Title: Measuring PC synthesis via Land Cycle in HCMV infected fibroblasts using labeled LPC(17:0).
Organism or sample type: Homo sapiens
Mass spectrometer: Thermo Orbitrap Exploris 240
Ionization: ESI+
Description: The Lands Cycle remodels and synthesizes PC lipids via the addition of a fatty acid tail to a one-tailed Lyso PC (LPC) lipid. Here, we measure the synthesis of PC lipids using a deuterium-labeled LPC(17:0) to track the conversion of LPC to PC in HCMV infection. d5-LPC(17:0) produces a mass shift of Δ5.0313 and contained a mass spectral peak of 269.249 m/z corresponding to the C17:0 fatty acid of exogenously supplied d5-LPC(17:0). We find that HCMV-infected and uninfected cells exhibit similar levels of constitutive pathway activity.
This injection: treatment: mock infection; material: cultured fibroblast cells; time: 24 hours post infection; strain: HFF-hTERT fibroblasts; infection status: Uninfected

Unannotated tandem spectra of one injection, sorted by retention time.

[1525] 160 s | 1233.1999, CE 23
{"mz": [172.0701,193.0499,237.0758,385.0923,429.1184,430.1210,577.1361,578.1337,599.1154,600.1196,601.1232,621.1605,622.1637,657.0746,813.2012,907.0842,981.6801,1005.2523,1006.2485,1047.0039,1197.2827,1198.2861],
 "I": [2,6,10,4,6,3,4,3,100,13,3,4,6,11,3,2,2,3,7,2,2,7]}

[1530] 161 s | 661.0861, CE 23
{"mz": [82.9448,193.0496,589.0647,633.0927,661.0859],
 "I": [1,1,1,1,100]}

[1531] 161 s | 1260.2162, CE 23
{"mz": [202.0656,301.6835,326.8885,391.0368,391.0690,454.7393,581.8262,599.1157,600.1185,601.1239,781.9631,830.2129],
 "I": [7,4,4,5,4,4,4,100,22,5,4,4]}

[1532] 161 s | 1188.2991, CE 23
{"mz": [149.0233,193.0494,237.0758,385.0922,429.1186,577.1328,599.1148,600.1183,601.1219,621.1594,645.7752,769.1773,781.5893,813.2012,917.1884,961.2190,1005.2435,1094.5317,1109.2323,1153.2649,1174.7192],
 "I": [11,55,31,39,26,45,100,31,10,23,7,25,8,22,9,25,10,7,9,34,7]}

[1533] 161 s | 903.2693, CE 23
{"mz": [175.1824,180.8923,429.7456,599.1143,855.2341],
 "I": [24,23,24,100,26]}

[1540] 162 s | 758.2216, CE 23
{"mz": [124.0565,149.0450,167.0558,195.0323,221.0847,225.0432,234.8479,239.0956,277.1692,281.0514,282.0531,299.0617,300.0621,307.2263,322.8454,341.0199,355.0703,356.0715,359.0294,360.0291,415.0373,416.0379,429.0892,430.0894,503.1091,504.1068,599.1176],
 "I": [10,27,17,10,22,18,11,22,11,47,15,100,62,13,10,17,47,30,39,26,29,41,53,74,28,67,32]}

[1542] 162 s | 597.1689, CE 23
{"mz": [579.1384,580.1422],
 "I": [9,100]}

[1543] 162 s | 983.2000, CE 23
{"mz": [104.9475,122.0976,202.0888,407.0735,502.3424,599.1155,600.1223,721.3665],
 "I": [6,4,8,35,6,100,8,5]}

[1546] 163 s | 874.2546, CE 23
{"mz": [193.0495,237.0762,281.1013,385.0908,599.1174,769.1759,813.2019,857.2287,858.2344],
 "I": [10,3,5,3,4,5,7,100,4]}

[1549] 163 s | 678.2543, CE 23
{"mz": [82.0288,82.0622,133.1506,144.1284,229.2863,246.9704,291.1276,303.0777,506.7654],
 "I": [74,78,100,85,83,83,91,90,81]}

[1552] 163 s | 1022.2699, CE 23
{"mz": [193.0494,202.0888,385.0923,429.1178,577.1359,599.1129,600.1183,961.2183,1005.2442,1006.2482],
 "I": [13,3,11,8,3,8,3,2,100,6]}

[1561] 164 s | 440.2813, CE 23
{"mz": [149.0601,310.1334,311.1295,440.2819],
 "I": [3,3,100,13]}

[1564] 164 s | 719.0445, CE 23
{"mz": [142.9385,202.0659,599.1157,661.0848],
 "I": [6,2,100,3]}

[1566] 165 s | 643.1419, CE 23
{"mz": [643.1417],
 "I": [100]}

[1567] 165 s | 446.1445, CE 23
{"mz": [53.9847,82.0056,100.0363,103.9172,123.1584,202.0654,213.9747,236.0608,284.8146,403.1449,429.1169],
 "I": [43,40,40,43,45,79,44,40,39,43,100]}

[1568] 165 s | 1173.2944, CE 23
{"mz": [126.8417,127.1398,138.0615,391.1669,406.9482,482.8971,599.1157,600.1198],
 "I": [7,7,8,7,7,8,100,39]}

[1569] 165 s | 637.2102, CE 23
{"mz": [398.8723,466.3461,521.1260,597.2632,616.3304,620.1828,621.1594],
 "I": [13,11,13,16,12,54,100]}

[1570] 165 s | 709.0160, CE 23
{"mz": [90.9384,109.0790,184.0741,371.9012,424.9511,445.4979,599.1155,651.0587,678.4233,709.0151],
 "I": [3,3,5,4,3,3,100,15,4,28]}

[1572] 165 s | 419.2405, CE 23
{"mz": [419.2402],
 "I": [100]}

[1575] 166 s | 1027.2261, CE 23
{"mz": [169.9467,335.7872,527.1620,599.1149,600.1187,606.5464,694.5093,753.3882,933.6955,1027.2271],
 "I": [3,2,3,20,8,3,2,2,3,100]}

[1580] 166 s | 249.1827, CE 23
{"mz": [54.0640,57.9239,151.9117,178.9158,193.1228,249.1830],
 "I": [1,2,2,1,2,100]}

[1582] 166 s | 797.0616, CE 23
{"mz": [87.8646,90.9767,98.0322,169.0010,216.7910,220.9341,599.1151,600.1187,615.2409],
 "I": [7,10,7,7,7,38,100,8,7]}

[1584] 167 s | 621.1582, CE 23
{"mz": [149.0233,193.0495,237.0757,577.1335,621.1594],
 "I": [2,7,2,13,100]}

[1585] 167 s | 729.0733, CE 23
{"mz": [599.1154,600.1191],
 "I": [100,4]}

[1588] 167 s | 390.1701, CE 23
{"mz": [91.0541,105.0336,108.1359,117.0699,202.0655,221.8032,224.0697,239.1059,254.0815,268.0969,291.7374,312.1235,390.1704],
 "I": [34,85,27,56,50,30,33,37,37,100,28,30,27]}

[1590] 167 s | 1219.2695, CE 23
{"mz": [193.0541,506.0542,585.7747,599.1161,600.1190,640.9330,643.1415,709.4180,872.9090,1219.2609],
 "I": [5,5,6,85,26,5,100,6,5,9]}

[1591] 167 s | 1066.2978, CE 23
{"mz": [193.0495,237.0760,385.0918,429.1198,599.1144,600.1183,1005.2482,1049.2708,1050.2756],
 "I": [9,5,4,7,16,4,4,100,7]}

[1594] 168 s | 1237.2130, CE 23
{"mz": [312.7515,501.5695,599.1154,600.1190,601.1239,629.7839,661.0859,662.0911,671.4647],
 "I": [2,2,30,13,3,2,100,5,2]}

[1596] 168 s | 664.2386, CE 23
{"mz": [123.0964,283.6893,298.9725,577.1368],
 "I": [62,66,73,100]}

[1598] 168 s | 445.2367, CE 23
{"mz": [77.0039,131.8725,168.8330,246.0713,295.2014,359.0280,445.2368],
 "I": [3,2,2,2,2,3,100]}

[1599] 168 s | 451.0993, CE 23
{"mz": [64.9399,96.9127,322.0435,430.1036,451.0998],
 "I": [2,2,2,2,100]}

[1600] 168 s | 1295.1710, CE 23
{"mz": [142.9385,257.2215,419.0385,428.6781,433.6586,599.1156,599.3909,600.1175,601.1229,719.0453,731.3975,791.1639],
 "I": [5,2,2,2,2,100,2,18,3,12,2,2]}

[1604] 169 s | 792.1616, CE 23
{"mz": [117.0913,175.1332,202.0656,214.9177,232.9282,259.1503,599.1135,792.1614],
 "I": [1,1,1,1,1,1,1,100]}

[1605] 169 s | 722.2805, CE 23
{"mz": [225.0875,237.9936,306.2220,599.1152,600.1176,601.1166],
 "I": [17,13,13,33,100,16]}

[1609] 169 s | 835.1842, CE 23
{"mz": [599.1157,835.1839],
 "I": [1,100]}

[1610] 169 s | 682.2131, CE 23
{"mz": [99.0797,149.0425,182.1741,304.7539,413.2246,434.3806,577.1371,665.1891],
 "I": [26,25,24,24,29,26,28,100]}

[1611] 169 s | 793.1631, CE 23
{"mz": [159.9301,183.1803,216.8620,224.9493,389.2790,550.4849,599.1149,778.1822,793.1641],
 "I": [1,1,3,1,1,1,4,1,100]}

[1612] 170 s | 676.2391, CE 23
{"mz": [117.0908,175.1329,254.9341,354.6819],
 "I": [100,63,48,45]}

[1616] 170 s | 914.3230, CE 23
{"mz": [102.1276,111.8714,113.9002,256.0767,599.1160,600.1219,633.6738,860.5838],
 "I": [100,2,2,2,7,4,2,3]}

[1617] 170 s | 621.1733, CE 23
{"mz": [149.0233,193.0496,237.0756,533.1068,577.1339],
 "I": [16,54,12,4,100]}

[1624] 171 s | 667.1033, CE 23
{"mz": [90.9766,138.9986,195.1774,317.9249,432.0858,548.2740,599.1156,599.7772],
 "I": [17,3,4,3,4,3,100,3]}

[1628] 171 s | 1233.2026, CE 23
{"mz": [174.0768,193.0503,237.0761,269.9285,298.8837,327.2359,385.0915,429.1176,577.1362,599.1154,600.1192,621.1606,622.1625,657.0742,717.0233,814.2114,1198.2927],
 "I": [4,6,10,3,4,4,5,9,6,100,18,6,5,7,4,4,5]}

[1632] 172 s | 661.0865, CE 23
{"mz": [82.9449,633.0887,661.0860],
 "I": [1,1,100]}

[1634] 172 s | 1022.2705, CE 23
{"mz": [193.0489,385.0927,386.0939,430.1223,599.1156,600.1171,1006.2535,1007.2512,1008.2514],
 "I": [9,5,4,2,17,6,5,100,6]}

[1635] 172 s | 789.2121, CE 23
{"mz": [82.9448,95.0073,193.0494,194.0530,195.0544,212.9026,240.3018,252.2911,599.1158,601.1244,771.1813,772.1849],
 "I": [3,3,15,10,4,4,3,3,13,3,12,100]}

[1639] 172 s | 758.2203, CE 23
{"mz": [110.9044,142.0434,149.0451,203.0705,221.0847,225.0432,239.0952,281.0508,295.1029,299.0616,341.0180,355.0701,359.0281,369.1253,415.0370,429.0886,494.5001,503.1078,629.0944,669.2487,758.2203],
 "I": [5,5,16,6,20,7,22,41,7,100,15,54,44,6,56,70,6,62,5,5,10]}

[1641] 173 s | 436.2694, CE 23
{"mz": [71.1014,129.7190],
 "I": [100,93]}

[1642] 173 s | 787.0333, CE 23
{"mz": [193.0496,194.0529,385.0920,599.1155,769.1760,770.1795],
 "I": [42,6,5,3,75,100]}

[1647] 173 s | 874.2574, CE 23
{"mz": [154.1797,190.8978,193.0495,206.7814,219.0668,237.0766,281.1021,282.7219,372.1084,385.0914,475.8571,599.1146,600.1158,654.1182,661.8636,769.1762,813.2054,824.8831,857.2282,858.2316],
 "I": [3,2,18,2,2,3,8,2,2,4,3,8,4,3,3,5,10,2,100,6]}

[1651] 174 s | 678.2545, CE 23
{"mz": [71.9193,102.1275,255.7883,301.7521,451.2863,510.8997],
 "I": [100,89,90,86,87,88]}

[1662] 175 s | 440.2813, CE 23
{"mz": [62.9432,149.0601,185.8676,311.1296,440.2802],
 "I": [2,3,2,100,13]}
